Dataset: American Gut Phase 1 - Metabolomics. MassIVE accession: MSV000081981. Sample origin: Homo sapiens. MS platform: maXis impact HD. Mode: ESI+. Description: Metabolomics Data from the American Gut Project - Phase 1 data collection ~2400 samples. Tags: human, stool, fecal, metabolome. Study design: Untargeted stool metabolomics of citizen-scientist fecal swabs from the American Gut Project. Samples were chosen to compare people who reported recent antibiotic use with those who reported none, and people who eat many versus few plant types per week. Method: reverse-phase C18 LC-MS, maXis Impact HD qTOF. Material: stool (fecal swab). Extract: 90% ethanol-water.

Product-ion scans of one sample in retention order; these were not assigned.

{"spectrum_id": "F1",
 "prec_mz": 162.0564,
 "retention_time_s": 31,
 "Mz": [162.0564, 116.0534, 120.0102, 140.0777, 99.0628, 88.0358, 110.0698, 85.0262, 121.0105, 98.9827, 147.0206],
 "i": [1.00, 0.52, 0.25, 0.08, 0.07, 0.07, 0.06, 0.06, 0.05, 0.05, 0.05]}

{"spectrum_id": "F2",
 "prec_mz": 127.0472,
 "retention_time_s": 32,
 "Mz": [127.0486, 84.9571, 102.9687, 85.0610],
 "i": [1.00, 0.39, 0.11, 0.05]}

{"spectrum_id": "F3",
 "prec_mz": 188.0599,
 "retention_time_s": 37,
 "Mz": [163.9377, 98.8736, 165.0087, 143.0063, 97.9871, 117.9789, 169.1069, 114.9592, 128.9539, 130.0513, 117.9303, 141.9554, 153.9366, 100.0749],
 "i": [1.00, 0.76, 0.68, 0.63, 0.57, 0.57, 0.57, 0.56, 0.54, 0.50, 0.48, 0.43, 0.43, 0.41]}

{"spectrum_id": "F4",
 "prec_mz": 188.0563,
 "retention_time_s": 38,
 "Mz": [159.9710, 181.9451, 117.9792, 163.9421, 185.0195, 146.9581, 96.0636, 141.9547, 163.9697, 170.1894, 175.0266, 188.0593, 145.9264, 172.0887],
 "i": [1.00, 0.98, 0.79, 0.79, 0.70, 0.53, 0.51, 0.51, 0.51, 0.49, 0.49, 0.49, 0.43, 0.40]}

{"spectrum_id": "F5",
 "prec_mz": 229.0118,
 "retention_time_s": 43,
 "Mz": [142.0849, 141.8274, 181.9459, 114.0884, 229.0140, 220.0313, 204.9615, 100.0722, 201.0142, 143.0882, 142.0633, 193.0557, 186.9528],
 "i": [1.00, 0.24, 0.21, 0.19, 0.17, 0.15, 0.15, 0.14, 0.14, 0.13, 0.10, 0.09, 0.08]}

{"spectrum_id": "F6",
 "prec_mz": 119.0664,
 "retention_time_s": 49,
 "Mz": [114.9993, 106.4941],
 "i": [1.00, 0.70]}

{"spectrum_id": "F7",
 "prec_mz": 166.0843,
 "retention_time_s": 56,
 "Mz": [120.0796, 166.0836, 118.9395, 84.9579, 148.0843, 126.0911, 102.9676],
 "i": [1.00, 0.16, 0.13, 0.12, 0.10, 0.07, 0.05]}

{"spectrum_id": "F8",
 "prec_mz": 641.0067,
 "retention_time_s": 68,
 "Mz": [641.0098, 602.0081, 439.9893, 359.1338, 428.8936, 229.0893, 516.8070, 493.1557, 414.9862, 622.9077, 522.0076, 232.9990, 447.0659, 601.9626],
 "i": [1.00, 0.62, 0.37, 0.36, 0.28, 0.27, 0.27, 0.26, 0.25, 0.25, 0.24, 0.22, 0.22, 0.22]}

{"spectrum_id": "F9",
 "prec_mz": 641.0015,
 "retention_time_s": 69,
 "Mz": [641.0037, 386.8947, 177.0131, 142.0055, 596.1718, 309.9493, 217.0371, 597.7953, 212.9164, 446.3313, 575.6931, 294.9390, 330.9443, 513.8658],
 "i": [1.00, 0.17, 0.17, 0.16, 0.16, 0.15, 0.14, 0.13, 0.12, 0.12, 0.12, 0.12, 0.12, 0.12]}

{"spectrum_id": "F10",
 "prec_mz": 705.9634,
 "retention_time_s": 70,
 "Mz": [644.0129, 645.0316, 602.0338, 542.9263, 644.9928, 601.9952, 357.0194, 83.0202, 393.8375, 646.0145, 406.9411, 645.8766, 425.4957, 570.7646],
 "i": [1.00, 0.12, 0.09, 0.08, 0.07, 0.07, 0.07, 0.06, 0.06, 0.05, 0.05, 0.05, 0.05, 0.05]}

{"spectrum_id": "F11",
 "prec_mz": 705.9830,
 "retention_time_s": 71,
 "Mz": [644.0182, 705.9825, 645.0029, 685.9686, 389.9128, 643.9706, 582.0193, 241.8767, 540.0154, 603.0323, 602.0042, 537.9826, 581.9907, 274.9246],
 "i": [1.00, 0.41, 0.20, 0.14, 0.13, 0.12, 0.10, 0.09, 0.08, 0.08, 0.08, 0.07, 0.07, 0.06]}

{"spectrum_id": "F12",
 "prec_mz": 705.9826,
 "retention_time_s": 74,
 "Mz": [644.0106, 705.9767, 645.0185, 506.7695, 602.0143, 511.0508, 517.0568, 329.9545, 526.3068, 648.3701, 677.9817, 218.8809, 526.7916, 158.9698],
 "i": [1.00, 0.62, 0.37, 0.12, 0.10, 0.09, 0.08, 0.07, 0.07, 0.07, 0.07, 0.07, 0.06, 0.06]}

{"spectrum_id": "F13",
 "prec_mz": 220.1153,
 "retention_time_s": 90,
 "Mz": [220.1152, 202.1066, 90.0561, 124.0747, 116.0316, 184.0967, 160.0911, 174.1143, 184.9933, 180.9769, 119.0467, 142.9594, 203.1126, 166.0829],
 "i": [1.00, 0.32, 0.19, 0.17, 0.12, 0.08, 0.08, 0.06, 0.06, 0.05, 0.05, 0.05, 0.04, 0.04]}

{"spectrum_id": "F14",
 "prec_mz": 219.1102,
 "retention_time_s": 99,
 "Mz": [217.1028, 219.1062, 177.0072, 177.0307, 172.0719, 171.0109, 192.9938, 159.0474, 186.9379, 194.9739, 87.0396, 202.8647, 206.1088, 161.0484],
 "i": [1.00, 0.50, 0.32, 0.32, 0.29, 0.27, 0.26, 0.25, 0.22, 0.21, 0.19, 0.18, 0.18, 0.17]}

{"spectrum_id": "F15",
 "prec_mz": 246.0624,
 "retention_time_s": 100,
 "Mz": [223.9680, 133.1001, 217.9854, 201.1229],
 "i": [1.00, 0.82, 0.79, 0.61]}

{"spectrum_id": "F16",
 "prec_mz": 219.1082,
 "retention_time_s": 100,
 "Mz": [219.1082, 217.1026, 191.0421, 76.0396, 162.0099, 200.9331, 131.0000, 196.9228, 125.9830, 194.9402, 195.0159, 201.0223],
 "i": [1.00, 0.58, 0.17, 0.12, 0.12, 0.11, 0.10, 0.10, 0.10, 0.10, 0.10, 0.09]}

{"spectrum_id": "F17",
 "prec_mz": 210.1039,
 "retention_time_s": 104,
 "Mz": [163.0934, 103.0367, 89.0583, 77.0588, 87.0398, 191.0938, 107.0684, 210.1032, 103.0750, 179.0312, 164.0995, 104.0675, 121.0489, 134.0912],
 "i": [1.00, 0.70, 0.38, 0.25, 0.22, 0.22, 0.20, 0.13, 0.12, 0.10, 0.08, 0.08, 0.07, 0.07]}

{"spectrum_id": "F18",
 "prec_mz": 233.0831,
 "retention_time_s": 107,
 "Mz": [231.0803, 84.9552, 181.0218, 174.0823, 190.9762, 218.0187, 120.9401, 123.0214, 209.9439],
 "i": [1.00, 0.55, 0.47, 0.43, 0.41, 0.36, 0.33, 0.31, 0.31]}

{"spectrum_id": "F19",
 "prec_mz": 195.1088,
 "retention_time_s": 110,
 "Mz": [89.0578, 133.0840, 151.0990, 107.0681, 135.0410, 144.9200, 108.9689, 136.0434, 177.1134, 191.9872, 137.0448, 185.9395],
 "i": [1.00, 0.89, 0.28, 0.23, 0.23, 0.15, 0.12, 0.10, 0.10, 0.08, 0.07, 0.07]}

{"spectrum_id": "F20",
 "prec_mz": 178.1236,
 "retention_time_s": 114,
 "Mz": [178.1204, 119.0450, 98.9779, 148.9971, 145.9320, 91.0526, 84.9547],
 "i": [1.00, 0.23, 0.08, 0.08, 0.07, 0.07, 0.06]}

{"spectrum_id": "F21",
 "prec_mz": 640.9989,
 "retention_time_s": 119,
 "Mz": [602.0123, 445.4037, 89.9623, 191.0187, 228.9279, 522.4212, 173.1314, 207.9821, 394.9707, 526.0793, 99.9954, 603.0280, 382.0001, 391.9628],
 "i": [1.00, 0.51, 0.46, 0.44, 0.42, 0.42, 0.40, 0.38, 0.38, 0.38, 0.31, 0.31, 0.28, 0.28]}

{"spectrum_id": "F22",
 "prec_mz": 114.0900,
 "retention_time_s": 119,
 "Mz": [114.0898, 90.9455],
 "i": [1.00, 0.11]}

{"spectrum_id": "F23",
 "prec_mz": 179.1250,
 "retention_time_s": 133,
 "Mz": [119.0473, 91.0488, 107.0232, 120.0463, 123.1127, 137.9588, 153.9550, 111.9654, 177.0918, 179.1264],
 "i": [1.00, 0.24, 0.15, 0.14, 0.11, 0.11, 0.10, 0.08, 0.08, 0.07]}

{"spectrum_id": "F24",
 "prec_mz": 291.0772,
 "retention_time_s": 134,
 "Mz": [289.0871, 221.0711, 231.0813, 159.0267, 233.0844, 203.1151, 226.0364, 116.9621, 177.0433, 151.0276, 176.9714, 126.0377, 248.1405, 163.0252],
 "i": [1.00, 0.09, 0.07, 0.06, 0.06, 0.05, 0.05, 0.05, 0.05, 0.05, 0.05, 0.04, 0.04, 0.04]}

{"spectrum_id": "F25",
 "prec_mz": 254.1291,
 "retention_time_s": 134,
 "Mz": [239.1475, 103.0374, 89.0578, 133.0823, 207.1220, 87.0419, 131.0696, 121.0831, 177.1100, 151.0967, 119.0668, 235.1202, 208.1193, 147.0567],
 "i": [1.00, 0.80, 0.69, 0.55, 0.35, 0.24, 0.20, 0.18, 0.14, 0.11, 0.10, 0.10, 0.09, 0.09]}

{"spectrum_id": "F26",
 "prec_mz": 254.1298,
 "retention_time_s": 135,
 "Mz": [239.1463, 103.0374, 133.0845, 89.0583, 207.1201, 121.0836, 131.0686, 235.1160, 87.0420, 208.1239, 177.1083, 151.0938, 195.1210, 147.0634],
 "i": [1.00, 0.77, 0.71, 0.64, 0.57, 0.37, 0.32, 0.18, 0.12, 0.10, 0.09, 0.09, 0.06, 0.05]}

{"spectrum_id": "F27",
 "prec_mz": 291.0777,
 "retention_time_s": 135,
 "Mz": [289.0877, 291.0796, 231.0833, 115.0058, 177.0413, 221.0644, 231.0325, 203.0713, 163.0307, 251.9847, 124.0332, 134.0582, 149.0885, 195.0546],
 "i": [1.00, 0.36, 0.12, 0.04, 0.04, 0.04, 0.03, 0.03, 0.02, 0.02, 0.02, 0.02, 0.02, 0.02]}

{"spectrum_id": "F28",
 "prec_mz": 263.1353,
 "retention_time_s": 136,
 "Mz": [261.1289, 263.1333, 239.1483, 139.0521, 211.1473, 203.0575, 187.0652, 202.0102, 233.0604, 235.1044, 175.0319, 219.0674],
 "i": [1.00, 0.28, 0.02, 0.02, 0.01, 0.01, 0.01, 0.01, 0.01, 0.01, 0.01, 0.01]}

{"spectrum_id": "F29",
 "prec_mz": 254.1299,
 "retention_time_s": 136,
 "Mz": [133.0844, 103.0379, 239.1478, 89.0579, 207.1208, 121.0835, 131.0687, 235.1158, 147.0640, 151.0946, 87.0423, 177.1096, 103.0724, 163.0971],
 "i": [1.00, 0.95, 0.92, 0.77, 0.53, 0.39, 0.26, 0.18, 0.16, 0.13, 0.11, 0.11, 0.09, 0.08]}

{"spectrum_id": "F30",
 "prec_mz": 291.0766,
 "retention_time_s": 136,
 "Mz": [289.0879, 291.0807, 231.0822, 221.0688, 192.0278, 115.0081, 265.0820, 266.0538, 207.0526, 232.0920, 233.0927, 177.0515, 249.0289, 118.0609],
 "i": [1.00, 0.22, 0.08, 0.03, 0.03, 0.03, 0.02, 0.02, 0.02, 0.02, 0.02, 0.02, 0.02, 0.02]}

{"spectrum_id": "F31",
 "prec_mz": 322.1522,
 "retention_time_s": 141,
 "Mz": [303.1382, 304.1465, 182.0799, 136.0744, 164.0713, 315.6660, 217.0797, 81.0468, 303.0731, 285.0885, 131.0803, 315.7850, 189.0308, 111.0408],
 "i": [1.00, 0.17, 0.10, 0.06, 0.05, 0.04, 0.03, 0.03, 0.03, 0.03, 0.03, 0.03, 0.03, 0.03]}

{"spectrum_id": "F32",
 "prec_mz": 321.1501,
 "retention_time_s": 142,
 "Mz": [321.1497, 303.1421, 182.0775, 319.1376, 164.0686, 304.1393, 303.1075, 302.0309, 239.0718, 105.0690, 136.0691, 222.1496, 254.1239, 308.3819],
 "i": [1.00, 0.50, 0.12, 0.11, 0.05, 0.04, 0.03, 0.03, 0.03, 0.02, 0.02, 0.02, 0.02, 0.02]}

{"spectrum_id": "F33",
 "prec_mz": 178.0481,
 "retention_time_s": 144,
 "Mz": [178.0480, 136.0390, 108.0429, 119.0468, 166.0643, 112.9416, 148.0834, 97.0574, 137.0347, 162.0648],
 "i": [1.00, 0.63, 0.26, 0.13, 0.06, 0.05, 0.04, 0.04, 0.03, 0.03]}

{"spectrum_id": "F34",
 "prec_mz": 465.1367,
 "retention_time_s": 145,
 "Mz": [465.1323, 385.1393, 178.0441, 306.0549, 309.0183, 102.9660, 246.0838, 127.0067, 255.2309, 347.0255, 374.1916, 151.0158, 267.0177, 268.9808],
 "i": [1.00, 0.11, 0.10, 0.10, 0.10, 0.09, 0.09, 0.08, 0.08, 0.07, 0.07, 0.07, 0.07, 0.07]}

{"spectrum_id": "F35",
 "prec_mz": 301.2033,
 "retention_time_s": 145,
 "Mz": [283.1731, 89.0581, 133.0843, 284.1762, 177.1110, 239.1469, 195.1206, 285.1812, 178.1133, 134.0860, 90.0615],
 "i": [1.00, 0.27, 0.23, 0.12, 0.11, 0.04, 0.02, 0.02, 0.01, 0.01, 0.01]}

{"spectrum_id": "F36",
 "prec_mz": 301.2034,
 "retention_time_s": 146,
 "Mz": [283.1734, 89.0582, 133.0842, 284.1767, 177.1095, 239.1484, 285.1800, 221.1344, 195.1213, 134.0871, 178.1150],
 "i": [1.00, 0.24, 0.23, 0.13, 0.12, 0.03, 0.02, 0.02, 0.02, 0.02, 0.01]}

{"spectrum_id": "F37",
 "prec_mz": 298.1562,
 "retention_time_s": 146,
 "Mz": [283.1733, 89.0582, 133.0841, 103.0375, 177.1110, 251.1474, 131.0683, 175.0936, 163.0949, 87.0422, 147.0632, 239.1469, 279.1428, 191.0885],
 "i": [1.00, 0.76, 0.57, 0.55, 0.30, 0.12, 0.11, 0.10, 0.09, 0.09, 0.08, 0.06, 0.06, 0.06]}

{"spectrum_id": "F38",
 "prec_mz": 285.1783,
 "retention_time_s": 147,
 "Mz": [89.0581, 133.0839, 134.0893, 283.1763, 177.1095, 90.0612, 195.1215, 285.1786, 178.1093, 196.1241, 151.0914, 283.1033, 87.0380, 91.0659],
 "i": [1.00, 0.54, 0.23, 0.21, 0.15, 0.12, 0.10, 0.09, 0.06, 0.05, 0.04, 0.03, 0.03, 0.03]}

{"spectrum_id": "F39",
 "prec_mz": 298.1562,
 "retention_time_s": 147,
 "Mz": [283.1737, 103.0374, 89.0583, 133.0840, 177.1114, 131.0684, 251.1451, 87.0428, 163.0951, 175.0948, 147.0644, 195.1200, 191.0889, 165.1108],
 "i": [1.00, 0.92, 0.80, 0.57, 0.41, 0.27, 0.21, 0.13, 0.13, 0.13, 0.12, 0.08, 0.07, 0.07]}

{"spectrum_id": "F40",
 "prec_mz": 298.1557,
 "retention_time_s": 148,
 "Mz": [103.0368, 89.0579, 133.0835, 283.1740, 177.1108, 251.1473, 131.0686, 147.0636, 163.0938, 191.0929, 165.1105, 87.0425, 175.0926, 279.1449],
 "i": [1.00, 0.62, 0.56, 0.56, 0.45, 0.27, 0.26, 0.20, 0.19, 0.11, 0.10, 0.10, 0.10, 0.09]}

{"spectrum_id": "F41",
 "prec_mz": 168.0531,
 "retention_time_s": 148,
 "Mz": [168.0523, 139.0498, 84.9582, 115.0043, 138.0707, 148.0546, 119.0026, 130.0483, 120.0257, 126.0452, 132.9808, 133.0170, 140.0519, 161.0113],
 "i": [1.00, 0.15, 0.12, 0.03, 0.03, 0.03, 0.03, 0.03, 0.02, 0.02, 0.02, 0.02, 0.01, 0.01]}

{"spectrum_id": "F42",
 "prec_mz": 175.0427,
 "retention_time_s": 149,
 "Mz": [175.0415, 146.0382, 155.0446, 114.9679, 97.9900, 99.0790, 129.0471],
 "i": [1.00, 0.23, 0.19, 0.15, 0.12, 0.06, 0.06]}

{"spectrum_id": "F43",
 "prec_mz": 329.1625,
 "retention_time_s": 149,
 "Mz": [265.1260, 103.0378, 311.1315, 163.0936, 103.0735, 266.1305, 191.0898, 147.0585, 312.1344, 133.0833, 131.0689, 209.0948, 207.1345, 104.0408],
 "i": [1.00, 0.88, 0.75, 0.23, 0.21, 0.19, 0.18, 0.17, 0.15, 0.09, 0.07, 0.07, 0.06, 0.06]}

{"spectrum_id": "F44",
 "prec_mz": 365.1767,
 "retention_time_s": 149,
 "Mz": [365.1775, 347.1624, 363.1559, 162.0741, 224.0999, 348.1696, 278.3083, 288.2326, 354.0938, 363.3521, 325.2373, 170.0350, 220.1503, 251.0870],
 "i": [1.00, 0.58, 0.17, 0.08, 0.08, 0.07, 0.06, 0.05, 0.05, 0.05, 0.05, 0.04, 0.04, 0.04]}

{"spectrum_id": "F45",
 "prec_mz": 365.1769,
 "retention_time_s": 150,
 "Mz": [365.1767, 363.1624, 347.1643, 163.0934, 348.1744, 195.9995, 294.1153, 185.1279, 219.0282, 234.0699, 247.1487, 295.1411, 235.1109, 304.3165],
 "i": [1.00, 0.43, 0.35, 0.08, 0.07, 0.05, 0.05, 0.04, 0.04, 0.04, 0.04, 0.04, 0.04, 0.04]}

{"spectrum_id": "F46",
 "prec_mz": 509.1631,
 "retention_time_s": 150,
 "Mz": [509.1647, 507.1590, 400.0278, 201.0092, 327.1945, 127.0394, 507.2685, 281.8909, 95.0447, 466.0965, 225.0639, 235.1011, 384.0894, 143.0835],
 "i": [1.00, 0.08, 0.07, 0.06, 0.06, 0.06, 0.06, 0.05, 0.05, 0.05, 0.04, 0.04, 0.04, 0.04]}

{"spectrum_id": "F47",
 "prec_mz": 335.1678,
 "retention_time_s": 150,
 "Mz": [333.1129, 335.1653, 275.1082, 303.1383, 234.1096, 279.0621, 199.0238, 170.0790, 181.0886, 198.0676, 318.1232, 332.0264, 144.0393, 122.0571],
 "i": [1.00, 0.39, 0.27, 0.16, 0.05, 0.04, 0.04, 0.03, 0.03, 0.03, 0.03, 0.03, 0.03, 0.03]}

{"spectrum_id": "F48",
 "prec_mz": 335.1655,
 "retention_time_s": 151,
 "Mz": [335.1667, 333.1149, 275.1042, 303.1400, 287.1148, 333.1815, 247.1137, 157.0851, 297.1450, 271.0995, 169.0761, 176.9323, 179.0088, 194.0769],
 "i": [1.00, 0.58, 0.10, 0.10, 0.06, 0.06, 0.05, 0.04, 0.04, 0.04, 0.04, 0.04, 0.04, 0.04]}

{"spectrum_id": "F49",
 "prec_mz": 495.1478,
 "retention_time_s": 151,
 "Mz": [495.1490, 375.2022, 376.1945, 288.9239, 228.9796, 239.0835, 136.8231, 493.1253, 291.0908, 224.0589, 492.3549, 477.0262, 492.1490, 148.0806],
 "i": [1.00, 0.15, 0.10, 0.06, 0.05, 0.05, 0.05, 0.05, 0.05, 0.04, 0.04, 0.04, 0.04, 0.04]}

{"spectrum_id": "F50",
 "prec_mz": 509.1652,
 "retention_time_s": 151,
 "Mz": [509.1656, 429.1630, 143.0303, 287.1461, 351.1057, 198.1598, 425.1977, 388.0558, 495.2222, 243.1272, 107.0839, 253.0162, 471.1555, 482.3229],
 "i": [1.00, 0.15, 0.09, 0.09, 0.08, 0.07, 0.07, 0.07, 0.07, 0.06, 0.06, 0.06, 0.06, 0.06]}

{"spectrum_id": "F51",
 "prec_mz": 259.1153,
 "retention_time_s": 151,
 "Mz": [259.1125, 235.0444, 224.9900, 218.1107, 202.1031, 128.0338, 206.9718, 177.9594, 184.0647, 225.1041, 243.1452, 157.0996, 181.0009, 166.0212],
 "i": [1.00, 0.12, 0.08, 0.07, 0.06, 0.05, 0.05, 0.05, 0.05, 0.04, 0.04, 0.04, 0.04, 0.04]}

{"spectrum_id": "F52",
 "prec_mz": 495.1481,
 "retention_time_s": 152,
 "Mz": [495.1487, 375.1935, 231.1173, 469.0852, 96.0472, 203.0313, 440.1677, 378.2133, 376.2112, 396.0945, 492.1370, 300.1488, 411.0529, 274.0526],
 "i": [1.00, 0.18, 0.07, 0.07, 0.07, 0.07, 0.06, 0.06, 0.06, 0.06, 0.06, 0.06, 0.06, 0.05]}

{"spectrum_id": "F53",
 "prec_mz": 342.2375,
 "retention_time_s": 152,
 "Mz": [342.2353, 124.0746, 189.1359, 318.1199, 340.2159, 283.1553, 132.0952, 308.1855, 186.0962, 147.1107, 317.0701, 89.0550, 149.0168, 255.1733],
 "i": [1.00, 0.13, 0.11, 0.09, 0.09, 0.08, 0.06, 0.06, 0.06, 0.06, 0.06, 0.06, 0.06, 0.06]}

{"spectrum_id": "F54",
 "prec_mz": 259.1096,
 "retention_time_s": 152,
 "Mz": [235.0475, 219.8658, 85.0288, 84.9625, 200.9164, 207.0622, 217.0315, 146.1229, 183.1746, 187.0919, 226.0722, 137.0057, 171.0347],
 "i": [1.00, 0.97, 0.89, 0.87, 0.87, 0.82, 0.74, 0.71, 0.68, 0.63, 0.61, 0.50, 0.50]}

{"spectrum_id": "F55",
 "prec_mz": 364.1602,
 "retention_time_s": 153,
 "Mz": [334.1415, 326.9689, 246.0786, 206.0749, 123.0258, 318.0772, 219.1005, 201.0154, 171.1357, 231.0885, 189.0920, 318.7065, 327.0970, 342.0833],
 "i": [1.00, 0.98, 0.90, 0.78, 0.75, 0.75, 0.70, 0.67, 0.62, 0.62, 0.55, 0.55, 0.55, 0.55]}

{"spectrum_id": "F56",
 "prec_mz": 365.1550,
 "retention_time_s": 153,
 "Mz": [365.1552, 363.1591, 305.1573, 363.2043, 189.0923, 306.0591, 161.8191, 222.0220, 225.1445, 151.1049, 139.0750, 223.1494, 253.9394, 116.9848],
 "i": [1.00, 0.31, 0.03, 0.01, 0.01, 0.01, 0.01, 0.01, 0.01, 0.01, 0.01, 0.01, 0.01, 0.01]}

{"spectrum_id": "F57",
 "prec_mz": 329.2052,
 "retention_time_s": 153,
 "Mz": [89.0582, 133.0841, 327.1996, 177.1103, 134.0874, 221.1352, 283.1736, 239.1473, 178.1135, 90.0616, 329.2058, 107.0689, 195.1219, 131.0670],
 "i": [1.00, 0.99, 0.88, 0.38, 0.09, 0.09, 0.07, 0.06, 0.06, 0.05, 0.04, 0.03, 0.03, 0.02]}

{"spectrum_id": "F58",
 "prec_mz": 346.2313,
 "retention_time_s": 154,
 "Mz": [327.1999, 133.0840, 89.0582, 328.2029, 177.1103, 344.2264, 221.1364, 329.2063, 134.0875, 283.1744, 239.1483, 178.1118, 90.0615, 183.0789],
 "i": [1.00, 0.48, 0.48, 0.31, 0.16, 0.06, 0.05, 0.05, 0.05, 0.04, 0.03, 0.02, 0.02, 0.02]}

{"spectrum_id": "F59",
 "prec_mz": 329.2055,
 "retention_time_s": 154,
 "Mz": [133.0841, 89.0583, 327.2001, 177.1103, 283.1720, 134.0875, 239.1478, 221.1370, 90.0613, 178.1131, 107.0691, 87.0418, 265.1645, 329.2092],
 "i": [1.00, 0.97, 0.97, 0.39, 0.09, 0.08, 0.08, 0.07, 0.06, 0.04, 0.03, 0.03, 0.03, 0.03]}

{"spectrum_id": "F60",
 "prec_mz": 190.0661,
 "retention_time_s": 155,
 "Mz": [190.0665, 161.0628, 139.0510, 126.0425, 148.0586, 152.0576, 115.0036, 168.0508, 145.0129, 118.9993, 146.0448, 103.0390, 149.0442, 167.9694],
 "i": [1.00, 0.32, 0.20, 0.10, 0.08, 0.06, 0.03, 0.03, 0.03, 0.03, 0.02, 0.02, 0.02, 0.02]}
